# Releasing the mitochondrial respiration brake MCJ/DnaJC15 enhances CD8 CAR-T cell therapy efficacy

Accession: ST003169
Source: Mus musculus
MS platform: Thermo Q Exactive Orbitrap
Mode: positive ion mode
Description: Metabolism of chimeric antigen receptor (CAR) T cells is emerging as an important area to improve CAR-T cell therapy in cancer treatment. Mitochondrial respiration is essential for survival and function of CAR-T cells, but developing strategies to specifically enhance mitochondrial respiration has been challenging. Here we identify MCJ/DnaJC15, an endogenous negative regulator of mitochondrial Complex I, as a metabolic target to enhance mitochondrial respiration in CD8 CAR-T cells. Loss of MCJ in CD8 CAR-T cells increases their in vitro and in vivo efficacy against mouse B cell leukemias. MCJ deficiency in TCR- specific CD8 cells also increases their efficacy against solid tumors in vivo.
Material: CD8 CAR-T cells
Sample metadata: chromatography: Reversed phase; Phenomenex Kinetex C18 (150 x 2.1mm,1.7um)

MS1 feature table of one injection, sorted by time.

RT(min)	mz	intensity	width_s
3.80	328.915	1.2e6	2
3.80	152.995	1.0e6	6
3.80	90.007	9.2e5	6
3.80	123.049	7.5e5	2
3.80	77.999	7.4e5	3
3.80	417.750	6.9e5	3
3.80	491.713	6.2e5	2
3.80	143.997	5.5e5	2
3.80	82.022	5.3e5	4
3.80	415.743	5.3e5	2
3.80	108.023	5.2e5	2
3.80	420.764	4.9e5	3
3.80	99.013	4.5e5	3
3.80	161.995	4.2e5	2
3.80	120.026	4.2e5	2
3.80	97.992	3.6e5	2
3.80	196.017	3.3e5	4
3.80	412.778	3.1e5	2
3.80	403.754	2.8e5	2
3.80	97.969	2.7e5	4
3.80	83.517	2.6e5	3
3.80	122.964	2.5e5	3
3.80	255.939	2.4e5	2
3.80	412.758	2.1e5	2
3.80	83.536	1.9e5	4
3.80	96.515	1.8e5	4
3.80	119.957	1.8e5	3
3.80	285.894	1.7e5	2
3.80	422.751	1.6e5	4
3.80	230.890	1.5e5	3
3.80	431.258	1.5e5	2
3.80	313.929	1.3e5	4
3.81	99.014	1.2e6	5
3.81	97.515	1.2e6	9
3.81	70.013	7.3e5	2
3.81	407.756	6.8e5	3
3.81	483.727	5.2e5	2
3.81	131.022	4.1e5	4
3.81	411.740	3.5e5	2
3.81	200.000	3.2e5	2
3.81	809.530	2.9e5	2
3.81	84.081	2.2e5	2
3.81	175.492	2.2e5	2
3.81	414.764	2.2e5	3
3.81	359.167	2.2e5	3
3.81	417.741	2.0e5	2
3.81	769.558	1.7e5	2
3.81	430.758	1.6e5	2
3.81	393.740	1.5e5	1
3.81	131.974	7.3e5	6
3.81	371.264	5.1e5	2
3.81	90.005	4.0e5	3
3.81	524.371	3.7e5	5
3.81	155.991	3.4e5	7
3.81	196.994	2.4e5	3
3.81	203.022	2.3e5	3
3.81	139.041	2.1e5	2
3.81	790.558	2.1e5	4
3.81	129.525	2.0e5	2
3.82	352.291	4.1e5	4
3.82	96.011	3.7e5	1
3.82	125.530	2.7e5	2
3.82	344.289	2.1e5	2
3.82	705.584	1.4e5	2
3.82	158.003	8.6e5	1
3.82	369.352	5.6e5	19
3.82	137.038	4.5e5	2
3.82	105.016	3.5e5	2
3.82	99.011	2.7e5	3
3.82	496.340	2.5e5	3
3.82	168.999	2.5e5	2
3.82	127.972	2.1e5	2
3.82	413.779	2.1e5	2
3.82	150.988	2.0e5	2
3.82	93.504	2.0e5	2
3.82	172.006	1.9e5	7
3.82	117.024	1.7e5	2
3.82	445.766	1.6e5	3
3.83	150.996	2.7e5	4
3.83	165.983	2.4e5	8
3.83	117.026	1.6e5	2
3.83	80.037	1.4e5	4
3.83	580.362	9.3e4	4
3.83	131.035	3.2e5	3
3.83	90.506	2.1e5	2
3.83	140.951	1.8e5	2
3.83	181.995	1.8e5	2
3.83	449.727	8.8e4	2
3.83	77.999	5.6e5	5
3.83	731.607	1.3e5	1
3.83	137.964	8.5e4	1
3.84	178.991	5.2e5	5
3.84	459.782	2.9e5	6
3.84	172.991	2.4e5	2
3.84	193.504	2.4e5	2
3.84	164.994	1.5e5	1
3.84	206.020	1.3e5	2
3.84	89.011	1.3e5	5
3.84	114.964	2.5e5	8
3.84	181.996	2.5e5	1
3.84	166.991	1.6e5	4
3.85	67.996	8.4e4	4
3.85	119.029	1.7e5	3
3.86	115.964	1.2e6	6
3.86	201.975	1.1e5	3
3.86	193.989	9.7e4	11
3.86	164.994	7.5e4	3
3.86	249.944	1.2e5	2
3.86	88.076	1.1e5	7
3.86	596.357	6.4e4	3
3.86	160.007	4.6e4	2
3.87	247.943	2.6e5	8
3.87	206.020	8.0e4	2
3.87	175.480	7.0e4	4
3.87	203.971	6.6e4	5
3.87	296.146	6.5e4	1
3.87	275.938	1.3e5	5
3.87	213.983	1.0e5	11
3.87	199.975	9.3e4	4
3.87	175.018	7.0e4	2
3.87	452.774	6.0e4	3
3.87	233.967	5.5e4	5
3.88	199.029	1.0e6	13
3.88	83.039	6.4e4	1
3.88	170.961	5.3e4	7
3.88	121.966	5.3e4	2
3.88	131.035	1.5e5	1
3.88	332.893	6.3e4	5
3.88	119.523	5.0e4	3
3.88	124.544	5.0e4	2
3.88	243.922	4.3e4	6
3.89	286.906	1.3e5	8
3.89	129.525	8.4e4	3
3.89	110.523	8.3e4	4
3.89	90.028	8.3e4	5
3.89	84.960	6.8e4	2
3.89	249.913	5.7e4	4
3.89	204.967	4.3e4	3
3.89	284.911	3.7e5	8
3.89	242.884	9.9e4	7
3.89	254.915	8.5e4	6
3.89	239.889	6.8e4	7
3.89	182.990	6.6e4	2
3.89	152.071	6.0e4	5
3.89	179.991	5.9e4	1
3.89	158.096	5.7e4	4
3.90	167.013	1.0e6	1
3.90	225.911	1.4e5	12
3.90	354.841	1.2e5	4
3.90	130.492	6.8e4	5
3.90	241.884	5.8e5	8
3.90	283.910	2.4e5	8
3.90	113.517	2.4e5	8
3.90	250.960	1.3e5	8
3.90	238.943	8.7e4	6
3.90	243.884	6.0e4	4
3.90	98.016	4.9e4	3
3.90	116.976	4.1e4	3
3.91	266.938	3.0e5	8
3.91	280.915	2.3e5	8
3.91	259.894	1.8e5	9
3.91	93.004	1.8e5	12
3.91	94.003	8.6e4	14
3.91	154.986	5.9e4	3
3.91	128.904	4.1e4	2
3.91	337.602	2.0e5	11
3.91	257.928	1.2e5	8
3.91	114.517	1.1e5	8
3.91	283.283	7.2e4	3
3.91	273.097	6.5e4	4
3.91	352.937	6.3e4	4
3.91	200.033	6.0e4	15
3.91	137.964	5.3e4	3
3.91	175.090	5.0e4	1
3.91	376.960	4.9e4	4
3.92	119.029	9.5e4	7
3.92	346.933	7.8e4	3
3.92	348.070	4.6e4	4
3.92	364.953	3.9e4	2
3.92	172.956	7.5e5	15
3.92	174.953	2.3e5	13
3.92	174.957	2.0e5	12
3.92	171.034	1.9e5	38
3.92	369.288	1.4e5	4
3.92	132.102	5.4e4	2
3.92	343.605	2.5e5	12
3.92	94.547	2.2e5	4
3.92	363.284	1.7e5	3
3.92	847.722	7.6e4	3
3.92	154.994	5.3e4	1
3.93	351.277	2.0e5	4
3.93	307.511	9.6e4	4
3.93	111.541	7.8e4	2
3.93	915.389	5.3e4	2
3.93	790.075	2.4e5	2
3.93	91.028	1.9e5	7
3.94	331.598	1.1e5	4
3.94	345.274	1.0e5	8
3.94	621.444	6.6e4	3
3.94	577.967	6.1e4	11
3.94	144.066	5.3e4	3
3.94	128.071	4.5e4	6
3.94	68.993	7.2e5	9
3.94	846.366	2.5e5	3
3.94	912.777	1.2e5	2
3.94	84.960	5.3e4	7
3.95	156.991	8.0e5	8
3.95	789.808	9.1e4	3
3.95	158.096	4.0e4	2
3.95	846.651	1.9e5	3
3.95	790.009	1.4e5	2
3.95	790.411	7.1e4	2
3.95	76.039	6.8e4	2
3.95	361.616	6.4e4	2
3.96	349.609	2.2e5	15
3.96	911.393	1.9e5	4
3.96	740.696	1.2e5	4
3.96	82.019	4.5e4	4
3.96	846.796	1.2e5	2
3.96	790.209	1.2e5	4
3.96	154.993	1.0e5	2
3.96	113.966	8.9e4	3
3.97	911.547	1.5e5	2
3.97	847.866	6.9e4	3
3.97	648.511	6.1e4	2
3.97	273.097	4.2e4	3
3.97	846.437	2.1e5	3
3.97	357.281	1.9e5	6
3.97	911.471	1.7e5	4
3.97	355.612	1.7e5	12
3.97	102.036	6.9e4	4
3.97	99.056	4.4e4	4
3.97	846.509	1.5e5	5
3.97	790.342	7.0e4	3
3.97	712.365	4.0e4	2
3.98	846.222	1.4e5	3
3.98	911.701	9.5e4	5
3.98	119.957	5.0e4	5
3.98	119.514	4.5e4	3
3.99	790.143	1.4e5	2
3.99	790.276	1.0e5	3
3.99	827.756	8.0e4	4
3.99	797.415	6.2e4	3
3.99	176.952	4.6e4	2
3.99	911.317	1.7e5	4
3.99	102.010	6.4e4	6
3.99	101.011	3.9e4	3
4.00	709.935	4.0e5	7
4.00	382.964	4.3e4	2
4.00	139.041	3.8e4	3
4.00	710.078	3.7e5	9
4.00	846.294	1.5e5	3
4.00	740.696	1.3e5	1
4.00	911.163	1.1e5	3
4.00	847.580	9.8e4	3
4.00	828.758	7.2e4	6
4.01	827.923	1.7e5	3
4.01	911.778	7.0e4	2
4.01	549.973	4.3e4	4
4.01	127.972	4.0e4	4
4.01	710.365	2.3e5	3
4.01	189.980	5.7e4	12
4.01	621.695	1.2e5	6
4.01	714.560	7.1e4	4
4.01	325.595	5.1e4	2
4.02	710.222	3.6e5	4
4.02	709.792	3.5e5	2
4.02	828.424	1.2e5	6
4.02	468.751	5.5e4	3
4.03	621.319	1.8e5	4
4.03	706.227	7.4e4	2
4.03	779.702	7.1e4	3
4.03	791.143	6.2e4	2
4.03	264.943	4.8e4	4
4.03	133.975	4.7e4	13
4.03	125.038	3.8e4	3
4.03	828.090	1.8e5	9
4.03	90.028	5.8e4	7
4.03	185.023	4.6e4	23
4.03	188.979	4.0e4	3
4.03	107.020	3.8e4	2
4.04	621.069	5.8e4	5
4.04	828.924	3.8e4	3
4.04	131.022	4.2e4	5
4.04	155.987	4.2e4	4
4.05	99.014	6.3e5	4
4.05	94.547	1.4e5	12
4.05	931.465	6.6e4	1
4.05	706.083	7.1e4	7
4.06	171.993	1.2e6	2
4.06	621.444	1.7e5	4
4.06	82.019	4.9e4	2
4.06	78.999	3.8e4	2
4.06	827.923	1.7e5	4
4.06	331.598	7.9e4	11
4.06	102.036	5.4e4	3
4.06	102.010	4.8e4	3
4.06	361.616	4.3e4	3
4.07	117.530	5.8e4	10
4.07	68.993	4.0e5	2
4.07	710.508	1.2e5	4
4.07	827.755	6.7e4	3
4.07	168.016	5.3e4	17
4.07	346.934	3.8e4	2
4.08	82.537	9.6e5	2
4.08	119.957	4.1e4	7
4.08	113.060	3.8e4	5
4.09	621.193	1.3e5	9
4.09	828.926	5.1e4	2
4.09	120.526	4.4e4	2
4.09	130.967	1.1e6	3
4.09	712.220	4.1e4	4
4.10	122.547	4.5e5	7
4.10	710.651	6.7e4	2
4.10	168.484	6.3e4	7
4.10	112.021	4.7e4	3
4.10	90.055	4.2e4	4
4.10	103.032	4.1e4	5
4.10	160.984	3.8e4	6
4.10	68.993	4.1e5	2
4.10	606.920	4.9e4	14
4.10	137.038	4.1e4	3
4.11	115.964	4.2e5	1
4.11	91.028	1.7e5	2
4.11	201.991	6.6e4	27
4.11	420.042	4.7e4	6
4.11	371.446	4.3e4	6
4.11	269.248	4.2e4	4
4.11	828.758	4.0e4	2
4.11	99.512	1.2e6	1
4.11	158.956	7.7e4	5
4.11	181.996	6.0e4	3
4.11	110.523	5.2e4	10
4.11	69.994	3.8e4	2
4.12	99.014	6.2e5	3
4.12	111.023	5.8e4	1
4.12	194.982	3.8e4	13
4.12	142.991	3.7e4	7
4.12	621.570	1.1e5	2
4.12	281.248	4.8e4	10
4.13	181.988	9.8e4	2
4.13	158.957	9.4e4	5
4.13	350.933	5.1e4	8
4.13	449.814	4.7e4	13
4.13	577.967	4.0e4	2
4.13	331.885	6.1e4	9
4.13	156.976	6.1e4	8
4.13	306.892	5.9e4	11
4.13	228.986	5.1e4	12
4.13	112.021	5.0e4	4
4.13	370.835	4.3e4	11
4.13	98.016	3.9e4	3
4.13	94.003	3.7e4	4
4.14	137.988	7.2e5	5
4.14	186.993	9.2e4	15
4.14	199.996	7.5e4	9
4.14	278.897	3.7e4	19
4.14	149.956	2.6e5	13
4.14	160.966	1.0e5	15
4.14	288.919	8.0e4	18
4.14	321.987	7.5e4	11
4.15	190.993	1.3e5	15
4.15	299.913	1.1e5	22
4.15	201.008	9.6e4	14
4.15	189.959	3.8e4	6
4.15	104.542	3.7e4	6
4.15	277.965	8.0e4	13
4.15	82.019	5.0e4	2
4.15	362.225	4.1e4	9
4.15	131.035	3.9e4	2
4.15	125.986	8.2e5	4
4.15	357.448	4.9e4	6
4.16	227.983	6.1e5	15
4.16	217.998	2.8e5	12
4.16	187.960	1.9e5	17
4.16	184.986	4.8e5	6
4.16	68.994	3.8e5	3
4.16	128.951	2.9e5	22
4.16	184.961	2.8e5	25
4.16	147.971	2.3e5	15
4.16	258.887	2.2e5	16
4.16	117.935	1.6e5	7
4.16	301.474	9.9e4	15
4.16	225.987	5.5e4	12
4.16	213.435	5.0e4	7
4.16	192.922	4.3e4	11
4.16	154.486	4.3e4	11
4.17	114.972	5.1e5	6
4.17	115.964	4.2e5	4
4.17	303.884	2.7e5	16
4.17	169.998	2.2e5	15
4.17	170.469	1.4e5	9
4.17	145.930	8.2e4	21
4.17	214.004	6.4e4	14
4.17	130.492	5.3e4	13
4.17	408.788	4.2e4	9
4.17	122.964	3.8e4	3
4.17	99.014	5.8e5	2
4.17	161.050	1.1e5	42
4.17	190.003	9.2e4	15
